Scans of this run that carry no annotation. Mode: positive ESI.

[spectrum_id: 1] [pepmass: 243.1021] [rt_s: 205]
peak	mass/charge	rel. int.
1	99.0753	0.11
2	115.0348	0.14
3	131.0492	0.65
4	141.0729	0.12
5	144.0524	0.16
6	159.0462	0.25
7	173.0354	0.17
8	173.0644	0.13
9	175.0412	0.21
10	183.1525	0.15
11	187.0407	0.18
12	188.0507	0.15
13	189.0535	0.80
14	201.0580	0.21
15	203.0669	0.13
16	213.0538	0.17
17	228.1126	0.13
18	243.1003	1.00
END

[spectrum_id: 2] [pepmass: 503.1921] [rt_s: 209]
peak	mass/charge	rel. int.
1	133.1011	0.45
2	161.1331	0.41
3	195.1187	0.41
4	201.1661	0.63
5	203.1771	0.42
6	219.1739	0.79
7	345.0982	1.00
8	353.1447	0.39
9	411.1814	0.43
10	415.1759	0.50
11	425.1586	0.41
12	443.1680	0.62
13	461.1841	0.98
14	467.2303	0.48
15	471.2019	0.42
16	485.1761	0.42
17	501.2278	0.41
18	503.1896	0.98
END

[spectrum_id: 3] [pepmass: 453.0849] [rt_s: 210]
peak	mass/charge	rel. int.
1	175.0407	0.16
2	187.0354	0.05
3	203.0706	1.00
4	204.0734	0.09
5	245.0813	0.36
6	246.0894	0.03
7	271.1924	0.03
8	273.0645	0.14
9	288.0875	0.52
10	289.0913	0.13
11	290.0915	0.02
12	450.1397	0.08
13	451.1490	0.02
14	453.0839	0.04
END

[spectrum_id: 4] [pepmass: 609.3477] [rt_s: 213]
peak	mass/charge	rel. int.
1	123.1195	0.78
2	135.1199	0.39
3	139.1132	0.36
4	149.1315	0.42
5	161.1316	0.37
6	165.1323	0.46
7	177.0560	0.37
8	207.0639	0.96
9	271.2449	0.51
10	289.2542	0.87
11	291.2668	0.47
12	301.0655	0.51
13	307.2634	1.00
14	308.2614	0.38
15	325.2750	0.49
16	343.2823	0.94
17	344.2910	0.49
18	607.2778	0.37
END

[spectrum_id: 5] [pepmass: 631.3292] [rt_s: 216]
peak	mass/charge	rel. int.
1	207.0623	0.03
2	242.1198	0.04
3	289.0532	0.12
4	309.2645	0.03
5	351.2422	0.03
6	363.2469	0.07
7	365.2667	0.10
8	366.2665	0.04
9	376.6693	0.10
10	377.1732	0.04
11	381.2616	0.04
12	383.2746	0.06
13	545.3300	0.04
14	546.3396	0.03
15	587.3400	0.14
16	588.3356	0.05
17	629.3165	0.50
18	631.3302	1.00
END

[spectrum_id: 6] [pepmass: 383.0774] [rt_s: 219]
peak	mass/charge	rel. int.
1	95.0491	0.03
2	95.0875	0.03
3	105.0338	1.00
4	106.0390	0.12
5	111.0772	0.03
6	151.0920	0.02
7	153.1242	0.02
8	170.0854	0.02
9	194.1104	0.03
10	203.0353	0.02
11	233.1768	0.04
12	234.0580	0.02
13	257.1747	0.06
14	303.1238	0.02
15	363.2103	0.04
16	367.2641	0.03
17	381.2297	0.03
18	383.0791	0.35
END

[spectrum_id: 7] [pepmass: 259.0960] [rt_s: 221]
peak	mass/charge	rel. int.
1	184.0769	0.05
2	185.0592	0.03
3	187.0621	0.04
4	189.0566	0.08
5	201.0578	0.04
6	203.0656	0.03
7	205.0505	0.08
8	213.0514	0.03
9	215.0539	0.08
10	217.0508	0.03
11	217.0902	0.05
12	226.1260	0.09
13	227.0679	0.07
14	229.0507	0.14
15	230.0543	0.04
16	243.0532	0.37
17	244.0663	0.07
18	259.0957	1.00
END

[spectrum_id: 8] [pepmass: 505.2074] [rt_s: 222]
peak	mass/charge	rel. int.
1	83.0485	0.31
2	131.0860	0.30
3	167.1142	0.28
4	177.0553	0.27
5	189.0554	0.25
6	199.1111	0.25
7	201.1620	0.27
8	203.1793	0.22
9	209.0803	0.27
10	219.1770	0.29
11	237.1618	0.35
12	243.0973	0.22
13	257.1559	0.22
14	416.1958	0.51
15	445.1786	0.22
16	487.2513	0.22
17	502.2379	0.41
18	505.2108	1.00
END

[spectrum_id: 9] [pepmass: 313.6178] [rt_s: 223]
peak	mass/charge	rel. int.
1	91.0569	0.55
2	105.0354	0.78
3	110.9747	0.50
4	135.0433	0.77
5	149.0583	0.77
6	154.0763	0.52
7	175.0355	0.58
8	197.0889	0.63
9	201.0541	0.50
10	210.1023	0.52
11	229.0819	0.73
12	235.1692	0.56
13	254.0869	1.00
14	259.2588	0.56
15	272.1095	0.56
16	293.1167	0.56
17	295.0902	0.64
18	302.1562	0.56
END

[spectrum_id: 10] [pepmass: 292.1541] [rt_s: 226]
peak	mass/charge	rel. int.
1	130.0660	0.41
2	131.0697	0.12
3	132.0462	0.03
4	133.0503	0.11
5	161.0707	0.10
6	189.0547	0.03
7	193.0517	0.02
8	198.0723	0.02
9	217.0884	0.03
10	229.1015	0.03
11	231.0937	0.04
12	232.1004	0.09
13	233.1075	0.27
14	234.1092	0.10
15	247.0984	0.12
16	251.0705	0.04
17	259.0818	0.03
18	290.1292	1.00
END

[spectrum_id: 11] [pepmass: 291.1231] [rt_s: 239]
peak	mass/charge	rel. int.
1	131.0479	0.03
2	131.0860	0.04
3	135.0490	0.03
4	147.0433	0.04
5	174.9608	0.03
6	175.0398	0.20
7	175.0630	0.03
8	187.0416	0.13
9	191.0358	0.11
10	203.0339	0.05
11	203.0708	1.00
12	204.0720	0.17
13	217.0733	0.05
14	245.0779	0.08
15	251.0751	0.04
16	257.2045	0.03
17	289.0900	0.03
18	291.1212	0.62
END

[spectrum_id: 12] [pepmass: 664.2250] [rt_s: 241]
peak	mass/charge	rel. int.
1	207.0630	0.02
2	284.0553	0.02
3	308.0923	0.02
4	310.0736	0.09
5	325.1014	0.07
6	337.1104	0.03
7	340.1189	1.00
8	341.1208	0.23
9	342.1280	0.05
10	502.1701	0.30
11	503.1812	0.09
12	661.1882	0.02
13	662.1896	0.02
14	662.3362	0.02
15	662.7179	0.02
16	664.2256	0.66
END

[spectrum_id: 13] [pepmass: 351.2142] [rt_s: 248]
peak	mass/charge	rel. int.
1	119.0917	0.03
2	131.0852	0.04
3	133.0946	0.02
4	151.0792	0.03
5	154.1315	0.02
6	161.1357	0.04
7	178.0592	0.02
8	179.0617	0.03
9	183.1456	0.03
10	209.0630	0.03
11	234.0671	0.02
12	246.1399	0.03
13	258.1356	0.03
14	290.1309	0.02
15	331.0834	0.03
16	335.1283	0.02
17	337.0887	0.03
18	351.2131	1.00
END

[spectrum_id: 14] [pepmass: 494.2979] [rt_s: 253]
peak	mass/charge	rel. int.
1	107.0496	0.05
2	147.0977	0.05
3	187.0225	0.06
4	236.0024	0.05
5	245.1378	0.05
6	267.0608	0.06
7	319.0778	0.08
8	341.2125	0.06
9	342.1324	0.05
10	367.2203	0.07
11	384.1674	0.05
12	420.2416	0.05
13	427.1583	0.05
14	431.2203	0.11
15	433.2603	0.06
16	489.6717	0.05
17	491.2190	0.07
18	494.2961	1.00
END

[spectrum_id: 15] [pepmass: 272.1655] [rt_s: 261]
peak	mass/charge	rel. int.
1	188.0711	0.82
2	189.0730	0.13
3	199.0793	0.21
4	200.0846	0.07
5	201.0814	0.06
6	203.0952	0.19
7	208.0875	0.44
8	217.0925	0.07
9	233.0968	0.06
10	242.0473	0.07
11	242.0947	0.09
12	251.1056	1.00
13	257.0690	0.56
14	257.1710	0.06
15	258.0439	0.06
16	258.0748	0.08
17	260.1065	0.16
18	272.1626	0.57
END

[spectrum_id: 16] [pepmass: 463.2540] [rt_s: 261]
peak	mass/charge	rel. int.
1	81.0710	0.04
2	95.0865	0.03
3	127.0390	0.11
4	151.0766	0.05
5	161.1323	0.13
6	179.1440	0.18
7	197.1537	0.09
8	225.1498	0.04
9	237.1485	0.05
10	239.1651	0.03
11	287.1637	0.08
12	305.1751	0.25
13	306.1754	0.05
14	323.1848	0.55
15	324.1887	0.09
16	341.1956	1.00
17	342.1982	0.18
18	359.2072	0.17
END

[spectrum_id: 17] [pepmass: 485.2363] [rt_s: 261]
peak	mass/charge	rel. int.
1	285.1379	0.02
2	295.1225	0.02
3	313.1311	0.03
4	339.1787	0.03
5	381.1852	0.08
6	399.1987	0.80
7	400.2039	0.11
8	401.2064	0.02
9	485.2360	1.00
END

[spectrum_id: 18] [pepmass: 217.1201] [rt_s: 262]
peak	mass/charge	rel. int.
1	96.0833	0.04
2	101.0973	0.04
3	102.0624	0.04
4	127.1119	0.05
5	131.0515	0.06
6	138.1350	0.04
7	145.0240	0.04
8	157.0907	0.03
9	158.0826	0.04
10	159.1203	0.06
11	161.1285	0.05
12	162.1351	0.09
13	163.1107	0.03
14	180.1460	0.09
15	183.0461	0.04
16	189.0603	0.13
17	189.1284	0.04
18	217.1190	1.00
END

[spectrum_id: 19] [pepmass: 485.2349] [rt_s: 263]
peak	mass/charge	rel. int.
1	271.1219	0.02
2	339.1776	0.04
3	381.1889	0.11
4	382.1954	0.02
5	399.1978	0.82
6	400.2010	0.16
7	401.2013	0.03
8	482.2390	0.03
9	485.2367	1.00
END

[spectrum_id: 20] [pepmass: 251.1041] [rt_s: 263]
peak	mass/charge	rel. int.
1	91.0582	0.09
2	110.1075	0.08
3	133.0345	0.08
4	134.1004	0.10
5	142.9980	0.11
6	157.0708	0.17
7	177.0035	0.14
8	178.0696	0.10
9	179.0229	0.10
10	187.0816	0.09
11	193.0770	0.12
12	199.0798	0.39
13	201.0101	0.10
14	208.0866	1.00
15	211.0727	0.10
16	217.0880	0.17
17	219.0154	0.13
18	251.1043	0.47
END

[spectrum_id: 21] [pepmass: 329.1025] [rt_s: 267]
peak	mass/charge	rel. int.
1	133.0626	0.04
2	139.0057	0.03
3	149.0616	0.03
4	169.0653	0.04
5	191.0722	0.03
6	197.0623	0.03
7	206.1030	0.03
8	219.1766	0.04
9	240.0884	0.03
10	255.0760	0.06
11	268.0748	0.23
12	284.0659	0.04
13	296.0674	0.26
14	297.1148	0.04
15	314.0756	0.20
16	315.0847	0.05
17	327.1624	0.09
18	329.1001	1.00
END

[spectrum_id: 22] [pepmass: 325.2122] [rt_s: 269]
peak	mass/charge	rel. int.
1	105.0323	0.10
2	131.0953	0.05
3	148.1115	0.07
4	160.1112	0.16
5	162.1320	0.06
6	192.1387	0.54
7	200.0386	0.06
8	202.1225	0.10
9	217.1282	0.04
10	220.1350	0.66
11	221.1385	0.23
12	248.1282	0.22
13	254.0926	0.05
14	271.1017	0.11
15	280.1098	0.05
16	280.1550	1.00
17	281.1603	0.25
18	285.1154	0.09
END

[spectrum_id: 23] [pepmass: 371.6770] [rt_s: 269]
peak	mass/charge	rel. int.
1	145.0277	0.06
2	153.0177	0.05
3	181.0117	0.10
4	184.0494	0.05
5	315.0896	0.19
6	327.0555	0.08
7	328.1559	0.08
8	340.6574	0.12
9	342.0711	0.08
10	343.0810	1.00
11	344.0821	0.07
12	345.0872	0.11
13	349.6644	0.17
14	350.1678	0.05
15	357.1009	0.10
16	358.1064	0.19
17	360.0870	0.08
18	371.6761	0.82
END

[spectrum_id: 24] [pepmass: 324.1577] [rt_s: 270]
peak	mass/charge	rel. int.
1	105.0333	1.00
2	121.1060	0.06
3	202.1228	0.21
4	209.1331	0.09
5	214.0709	0.07
6	220.1267	0.10
7	244.9888	0.06
8	248.1289	0.09
9	280.1520	0.53
10	281.0809	0.08
11	281.1493	0.06
12	282.0849	0.08
13	284.1020	0.06
14	295.1361	0.06
15	297.1183	0.08
16	306.1479	0.18
17	320.0878	0.06
18	324.1553	0.69
END

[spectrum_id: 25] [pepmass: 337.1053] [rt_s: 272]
peak	mass/charge	rel. int.
1	95.0425	0.06
2	145.1009	0.15
3	185.1240	0.06
4	197.0322	0.06
5	201.1606	0.06
6	205.0857	0.06
7	216.0269	0.07
8	225.0998	0.07
9	282.0977	0.11
10	284.3346	0.06
11	285.3100	0.07
12	294.0996	0.09
13	300.0642	0.07
14	303.1115	0.06
15	318.6546	0.08
16	319.1215	0.06
17	335.1799	0.13
18	337.1015	1.00
END

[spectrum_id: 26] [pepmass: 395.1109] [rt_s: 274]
peak	mass/charge	rel. int.
1	157.1203	0.23
2	159.0118	0.15
3	177.0498	0.25
4	196.1747	0.14
5	221.1341	0.20
6	229.0768	0.18
7	241.0711	0.25
8	260.1007	0.15
9	272.1620	0.22
10	282.0906	0.14
11	318.0916	0.15
12	353.6556	0.18
13	363.0922	0.15
14	381.1317	0.25
15	389.1557	0.19
16	393.1447	0.17
17	393.2167	0.38
18	395.1053	1.00
END

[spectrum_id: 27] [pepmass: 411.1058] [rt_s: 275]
peak	mass/charge	rel. int.
1	119.0841	0.04
2	145.0429	0.04
3	157.0047	0.03
4	199.1556	0.05
5	219.1758	0.04
6	225.1218	0.05
7	236.1315	0.04
8	239.1313	0.04
9	289.0750	0.04
10	337.0634	0.03
11	349.0760	0.04
12	365.1798	0.04
13	367.1745	0.04
14	381.0583	0.19
15	382.0754	0.05
16	396.0804	0.07
17	409.2246	0.06
18	411.1036	1.00
END

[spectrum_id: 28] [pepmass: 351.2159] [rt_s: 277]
peak	mass/charge	rel. int.
1	145.0633	0.04
2	167.1092	0.04
3	175.1197	0.04
4	181.0332	0.04
5	188.0832	0.05
6	199.7738	0.05
7	207.1355	0.04
8	214.1240	0.04
9	227.0794	0.04
10	230.0991	0.04
11	265.0723	0.06
12	306.2122	0.04
13	328.8145	0.04
14	333.2071	0.05
15	334.1961	0.10
16	349.1371	0.10
17	349.2142	0.09
18	351.2175	1.00
END

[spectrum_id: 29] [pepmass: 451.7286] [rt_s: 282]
peak	mass/charge	rel. int.
1	133.1049	0.03
2	229.0884	0.02
3	246.1570	0.02
4	259.0927	0.02
5	259.9734	0.02
6	281.1270	0.02
7	310.1574	0.02
8	345.6698	0.03
9	362.9217	0.02
10	366.6911	0.03
11	381.1800	0.03
12	402.2043	0.03
13	402.7068	0.04
14	435.2949	0.02
15	437.7299	0.03
16	438.2282	0.03
17	438.7401	0.02
18	451.7274	1.00
END

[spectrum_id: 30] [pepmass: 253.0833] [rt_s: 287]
peak	mass/charge	rel. int.
1	161.0139	0.07
2	164.9858	0.10
3	165.1263	0.09
4	166.0895	0.12
5	174.9860	0.10
6	178.0795	0.10
7	188.9751	0.07
8	196.1151	0.07
9	201.1254	0.07
10	202.1645	0.06
11	202.2249	0.09
12	207.1775	0.06
13	209.1127	0.07
14	217.1526	0.08
15	220.0621	0.10
16	221.9224	0.09
17	242.0413	0.06
18	253.0838	1.00
END

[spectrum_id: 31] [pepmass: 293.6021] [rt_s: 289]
peak	mass/charge	rel. int.
1	123.0402	0.10
2	123.1210	0.14
3	145.0198	0.11
4	147.0929	0.09
5	154.0515	0.10
6	175.0357	0.13
7	175.0529	0.10
8	177.0262	0.09
9	177.1527	0.09
10	193.7915	0.12
11	239.0960	0.09
12	244.1014	0.15
13	273.0879	0.16
14	275.1617	0.20
15	275.1996	0.10
16	275.2538	0.11
17	282.0944	1.00
18	283.1044	0.11
END

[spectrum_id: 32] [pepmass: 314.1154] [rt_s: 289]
peak	mass/charge	rel. int.
1	149.0598	0.14
2	175.0371	0.09
3	176.0462	0.06
4	197.0717	0.05
5	201.0873	0.06
6	215.0609	0.05
7	215.0836	0.07
8	244.0801	0.10
9	250.0773	0.06
10	254.0575	0.08
11	273.0909	0.09
12	282.0484	0.10
13	282.0948	1.00
14	291.1082	0.11
15	293.7513	0.07
16	294.1063	0.13
17	297.1476	0.10
18	305.1086	0.11
END

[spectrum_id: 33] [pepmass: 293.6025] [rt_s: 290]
peak	mass/charge	rel. int.
1	110.9988	0.09
2	119.0851	0.09
3	156.0930	0.08
4	180.0631	0.07
5	189.0547	0.11
6	193.0892	0.07
7	216.0805	0.10
8	217.0535	0.07
9	219.1357	0.15
10	251.0980	0.17
11	252.1385	0.13
12	259.0890	0.11
13	273.0497	0.07
14	274.2478	0.07
15	276.1858	0.08
16	282.0905	1.00
17	283.1109	0.12
18	289.8656	0.07
END

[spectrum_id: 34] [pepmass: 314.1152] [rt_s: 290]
peak	mass/charge	rel. int.
1	95.0113	0.07
2	122.1071	0.05
3	133.0697	0.06
4	145.1017	0.06
5	149.0610	0.15
6	171.1185	0.07
7	173.0910	0.05
8	191.0728	0.10
9	216.0817	0.07
10	242.0894	0.09
11	273.0920	0.20
12	280.0894	0.06
13	282.0956	1.00
14	283.1014	0.08
15	289.0959	0.08
16	291.0973	0.11
17	294.1014	0.12
18	305.1145	0.08
END

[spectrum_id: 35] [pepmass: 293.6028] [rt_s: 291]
peak	mass/charge	rel. int.
1	131.9776	0.13
2	135.1226	0.17
3	152.0401	0.14
4	162.0615	0.11
5	167.0880	0.16
6	175.0702	0.17
7	181.0199	0.11
8	195.0592	0.12
9	195.1363	0.15
10	198.0647	0.12
11	220.0901	0.15
12	228.0894	0.12
13	237.1202	0.12
14	239.0092	0.18
15	242.0730	0.12
16	251.1428	0.13
17	282.0944	1.00
18	285.2115	0.15
END

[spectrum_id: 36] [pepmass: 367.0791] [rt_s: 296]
peak	mass/charge	rel. int.
1	192.9446	0.08
2	242.9167	0.08
3	253.0319	0.10
4	265.9886	0.09
5	268.1001	0.09
6	281.1883	0.12
7	291.2375	0.08
8	294.1048	0.13
9	308.0953	0.09
10	315.0416	0.10
11	343.0941	0.10
12	351.0291	0.11
13	352.2203	0.09
14	357.1648	0.12
15	365.0306	0.13
16	365.1000	1.00
17	365.1952	0.11
18	367.0771	0.67
END

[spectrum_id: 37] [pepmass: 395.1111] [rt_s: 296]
peak	mass/charge	rel. int.
1	145.0641	0.09
2	158.9950	0.10
3	163.0741	0.08
4	185.1055	0.07
5	189.0156	0.07
6	205.0039	0.09
7	229.1046	0.08
8	238.1874	0.08
9	257.1865	0.08
10	291.1713	0.08
11	306.0704	0.07
12	345.1297	0.10
13	347.1315	0.07
14	353.6555	0.09
15	373.9357	0.09
16	379.2532	0.08
17	393.2263	0.13
18	395.1084	1.00
END

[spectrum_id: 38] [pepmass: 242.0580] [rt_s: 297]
peak	mass/charge	rel. int.
1	85.0681	0.48
2	105.0380	0.75
3	131.0533	1.00
4	147.0473	0.66
5	152.0662	0.49
6	170.0726	0.46
7	173.0557	0.74
8	185.0463	0.43
9	186.9861	0.74
10	187.0420	0.46
11	188.0743	0.72
12	189.1664	0.51
13	190.0202	0.46
14	197.0587	0.48
15	199.1352	0.48
16	219.0493	0.57
17	222.0196	0.71
18	222.9483	0.48
END

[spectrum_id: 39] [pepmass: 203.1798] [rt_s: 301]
peak	mass/charge	rel. int.
1	80.9456	0.13
2	95.0893	0.15
3	109.0996	0.35
4	119.0872	0.15
5	123.1140	0.13
6	138.0441	0.14
7	144.0975	0.33
8	147.1189	0.19
9	148.1039	0.13
10	161.1255	0.22
11	169.0035	0.13
12	170.9622	0.10
13	171.0853	0.21
14	178.0408	0.15
15	191.0636	0.18
16	195.0435	0.10
17	201.0582	0.13
18	203.1778	1.00
END

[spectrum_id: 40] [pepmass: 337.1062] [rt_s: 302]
peak	mass/charge	rel. int.
1	98.9765	0.07
2	121.1038	0.10
3	159.1254	0.11
4	161.1369	0.08
5	179.0476	0.07
6	190.0847	0.08
7	203.1085	0.09
8	217.1547	0.09
9	235.0970	0.08
10	243.0948	0.16
11	251.1373	0.07
12	255.0882	0.08
13	282.8033	0.07
14	286.0811	0.07
15	292.7137	0.07
16	319.1893	0.07
17	335.1852	0.11
18	337.1025	1.00
END

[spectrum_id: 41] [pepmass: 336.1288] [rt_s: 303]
peak	mass/charge	rel. int.
1	98.9777	1.00
2	135.1194	0.38
3	141.0402	0.38
4	147.0422	0.41
5	153.1367	0.59
6	155.0890	0.61
7	177.0583	0.50
8	193.0304	0.38
9	197.0572	0.43
10	226.0861	0.49
11	243.0968	0.39
12	253.0945	0.46
13	253.1237	0.46
14	280.1297	0.54
15	318.0047	0.42
16	318.2087	0.64
17	331.0340	0.42
18	334.1479	0.41
END

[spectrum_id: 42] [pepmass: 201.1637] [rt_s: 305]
peak	mass/charge	rel. int.
1	121.1059	0.20
2	135.9446	0.09
3	137.0542	0.10
4	145.0987	0.43
5	146.1006	0.10
6	147.1109	0.17
7	148.0880	0.11
8	157.1051	0.09
9	158.9132	0.12
10	158.9696	0.18
11	159.0332	0.12
12	159.1183	0.54
13	176.9804	0.21
14	177.0453	0.09
15	178.0502	0.10
16	194.9759	0.10
17	198.0524	0.11
18	201.1629	1.00
END

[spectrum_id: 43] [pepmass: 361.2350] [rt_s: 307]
peak	mass/charge	rel. int.
1	119.0782	0.17
2	125.0592	0.52
3	147.0463	0.15
4	207.0504	0.17
5	219.1426	0.16
6	227.0718	0.23
7	243.1353	0.17
8	259.1418	0.16
9	259.1689	0.87
10	260.1711	0.20
11	265.0182	0.18
12	268.1267	0.18
13	290.0897	0.16
14	317.0634	0.22
15	323.8810	0.18
16	341.0790	0.18
17	342.1396	0.22
18	361.2332	1.00
END

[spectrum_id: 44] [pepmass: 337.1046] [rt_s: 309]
peak	mass/charge	rel. int.
1	95.0492	0.09
2	137.0935	0.10
3	164.0473	0.07
4	176.0235	0.08
5	217.1592	0.16
6	227.0608	0.08
7	235.1704	0.13
8	263.8239	0.07
9	264.0746	0.07
10	282.0995	0.19
11	288.1363	0.08
12	294.9054	0.11
13	312.9271	0.07
14	322.9337	0.08
15	329.9032	0.08
16	335.1348	0.14
17	335.1949	0.16
18	337.1033	1.00
END

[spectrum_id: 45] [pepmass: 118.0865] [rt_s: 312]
peak	mass/charge	rel. int.
1	94.0363	0.12
2	118.0855	1.00
END

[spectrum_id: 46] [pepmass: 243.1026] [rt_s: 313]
peak	mass/charge	rel. int.
1	113.0612	0.05
2	123.1161	0.08
3	128.0629	0.06
4	131.0518	0.08
5	132.0516	0.04
6	159.1225	0.11
7	174.9772	0.06
8	175.0383	0.12
9	187.0463	0.08
10	189.0543	0.14
11	190.1004	0.06
12	195.0514	0.07
13	197.0539	0.05
14	199.1659	0.08
15	201.0544	0.07
16	205.0339	0.07
17	227.0720	0.08
18	243.0997	1.00
END

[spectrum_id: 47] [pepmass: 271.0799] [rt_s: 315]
peak	mass/charge	rel. int.
1	149.1010	0.11
2	180.9920	0.12
3	205.0403	0.12
4	214.0513	0.14
5	219.0446	0.13
6	224.0396	0.12
7	229.0066	0.12
8	229.0717	0.13
9	233.0404	1.00
10	236.0191	0.31
11	242.0362	0.14
12	251.0406	0.48
13	252.0556	0.45
14	257.0701	0.90
15	258.0700	0.14
16	260.0829	0.19
17	265.0330	0.14
18	269.0798	0.20
END

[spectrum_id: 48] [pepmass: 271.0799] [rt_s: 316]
peak	mass/charge	rel. int.
1	175.1536	0.17
2	180.0041	0.15
3	205.0253	0.20
4	229.0735	0.25
5	233.0415	0.23
6	233.1246	0.16
7	236.0512	0.17
8	241.0541	0.23
9	242.0462	1.00
10	250.7535	0.18
11	251.0404	0.79
12	252.0579	0.49
13	253.0194	0.14
14	256.2632	0.23
15	257.0713	0.74
16	258.0701	0.27
17	260.0727	0.41
18	269.0768	0.18
END

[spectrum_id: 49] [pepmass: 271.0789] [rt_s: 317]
peak	mass/charge	rel. int.
1	148.0285	0.21
2	177.1315	0.24
3	178.0101	0.21
4	186.0611	0.24
5	189.0018	0.30
6	215.0955	0.27
7	219.0447	0.27
8	233.0378	0.90
9	235.0234	0.25
10	240.9126	0.26
11	242.0266	0.35
12	242.0439	0.54
13	248.0508	0.25
14	252.0602	0.30
15	257.0687	1.00
16	260.0642	0.30
17	261.0644	0.34
18	267.1059	0.25
END

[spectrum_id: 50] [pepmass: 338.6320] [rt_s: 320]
peak	mass/charge	rel. int.
1	134.9988	0.08
2	135.0781	0.08
3	153.0045	0.11
4	158.0098	0.08
5	192.0778	0.09
6	209.1336	0.08
7	215.1050	0.14
8	216.1191	0.13
9	229.1002	0.09
10	234.0937	0.14
11	239.0682	0.10
12	243.0946	0.23
13	244.0651	0.08
14	251.0970	0.09
15	260.1110	0.07
16	273.1249	0.07
17	313.0741	0.13
18	337.1039	1.00
END

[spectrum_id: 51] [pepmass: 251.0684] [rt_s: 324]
peak	mass/charge	rel. int.
1	251.0683	1.00
2	251.1626	0.01
END

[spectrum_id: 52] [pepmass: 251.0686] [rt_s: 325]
peak	mass/charge	rel. int.
1	229.0905	0.01
2	251.0688	1.00
END

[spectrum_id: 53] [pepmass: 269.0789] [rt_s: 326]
peak	mass/charge	rel. int.
1	97.0917	0.31
2	161.0351	0.31
3	161.0978	0.30
4	170.0396	0.51
5	211.0768	0.40
6	214.0540	0.42
7	229.0880	0.76
8	230.0972	0.46
9	233.0656	0.42
10	237.0470	0.47
11	241.0185	0.30
12	251.0649	0.80
13	257.0656	0.73
14	259.0829	1.00
15	266.0604	0.68
16	267.0672	0.93
17	267.2310	0.36
18	269.0819	0.60
END

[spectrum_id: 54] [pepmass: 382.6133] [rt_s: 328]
peak	mass/charge	rel. int.
1	159.0441	0.03
2	175.0380	0.10
3	183.0800	0.03
4	187.0402	0.04
5	211.0753	0.09
6	229.0855	0.13
7	248.0579	0.06
8	257.0659	0.24
9	266.0714	0.63
10	267.0732	0.05
11	275.0753	0.27
12	285.0467	0.08
13	303.0561	0.16
14	321.0641	0.03
15	362.1003	0.14
16	371.1053	1.00
17	372.1089	0.05
18	380.1104	0.32
END

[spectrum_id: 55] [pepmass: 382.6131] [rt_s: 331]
peak	mass/charge	rel. int.
1	175.0397	0.09
2	187.0379	0.06
3	211.0768	0.05
4	213.0554	0.05
5	229.0891	0.24
6	230.0881	0.05
7	248.0602	0.07
8	257.0655	0.23
9	266.0714	0.69
10	267.0771	0.06
11	275.0762	0.29
12	285.0447	0.06
13	303.0553	0.18
14	321.0695	0.03
15	362.1029	0.15
16	371.1060	1.00
17	372.1082	0.06
18	380.1098	0.29
END

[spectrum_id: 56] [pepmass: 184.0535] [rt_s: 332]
peak	mass/charge	rel. int.
1	128.0619	0.14
2	141.9554	0.07
3	147.0405	0.06
4	152.0302	0.07
5	156.1428	0.13
6	157.1380	0.06
7	159.9689	0.08
8	161.0350	0.61
9	163.0329	0.08
10	170.0424	1.00
11	170.2168	0.07
12	171.0410	0.06
13	178.9960	0.07
14	179.0470	0.58
15	179.0801	0.06
16	180.0492	0.06
17	182.0292	0.07
18	182.0531	0.19
END

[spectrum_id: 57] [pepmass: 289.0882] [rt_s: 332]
peak	mass/charge	rel. int.
1	155.0889	0.05
2	168.0645	0.05
3	175.0393	0.10
4	179.0480	0.04
5	183.0780	0.05
6	211.0746	0.12
7	214.0589	0.08
8	229.0897	0.46
9	251.0696	0.31
10	257.0688	0.31
11	261.0580	0.05
12	266.0700	0.80
13	267.0750	0.10
14	273.0633	0.11
15	275.0763	1.00
16	276.0788	0.05
17	285.0428	0.13
18	287.0821	0.06
END

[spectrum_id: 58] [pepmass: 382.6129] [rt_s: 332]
peak	mass/charge	rel. int.
1	173.1042	0.06
2	175.0429	0.09
3	211.0738	0.09
4	229.0821	0.12
5	231.0467	0.10
6	248.0562	0.13
7	257.0664	0.29
8	266.0724	0.91
9	275.0750	0.30
10	277.0367	0.05
11	285.0457	0.07
12	303.0570	0.23
13	321.0643	0.09
14	362.0972	0.13
15	371.1045	1.00
16	372.1945	0.06
17	380.1041	0.31
18	381.1119	0.07
END

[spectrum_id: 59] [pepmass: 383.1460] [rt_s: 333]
peak	mass/charge	rel. int.
1	187.0379	0.07
2	187.0787	0.04
3	211.0834	0.04
4	219.1737	0.06
5	229.0866	0.17
6	230.0886	0.03
7	243.1050	0.04
8	257.0605	0.12
9	266.0688	0.37
10	267.0776	0.03
11	275.0744	0.11
12	303.0594	0.06
13	362.0956	0.07
14	371.1038	0.41
15	372.1097	0.19
16	380.1122	0.14
17	381.1127	0.06
18	383.1472	1.00
END

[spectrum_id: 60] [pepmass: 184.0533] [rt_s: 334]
peak	mass/charge	rel. int.
1	129.0687	0.06
2	147.0399	0.09
3	154.0753	0.05
4	155.0824	0.06
5	156.0521	0.06
6	156.0887	0.05
7	156.1350	0.11
8	159.9671	0.09
9	161.0065	0.06
10	161.0340	0.22
11	169.0680	0.06
12	170.0428	1.00
13	170.1727	0.05
14	174.8057	0.06
15	179.0436	0.21
16	181.0144	0.09
17	182.0599	0.09
18	184.0543	0.12
END

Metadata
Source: Citrus sinensis
Mass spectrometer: maXis 4G
Study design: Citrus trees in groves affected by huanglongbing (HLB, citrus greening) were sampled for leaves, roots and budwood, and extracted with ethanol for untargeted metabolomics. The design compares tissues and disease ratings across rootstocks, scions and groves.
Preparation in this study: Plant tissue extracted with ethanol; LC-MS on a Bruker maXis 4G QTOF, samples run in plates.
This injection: material: Budwood; strain: Temple; hlb disease rating: 4; genotype: rootstock: Cleopatra Mandarin
Data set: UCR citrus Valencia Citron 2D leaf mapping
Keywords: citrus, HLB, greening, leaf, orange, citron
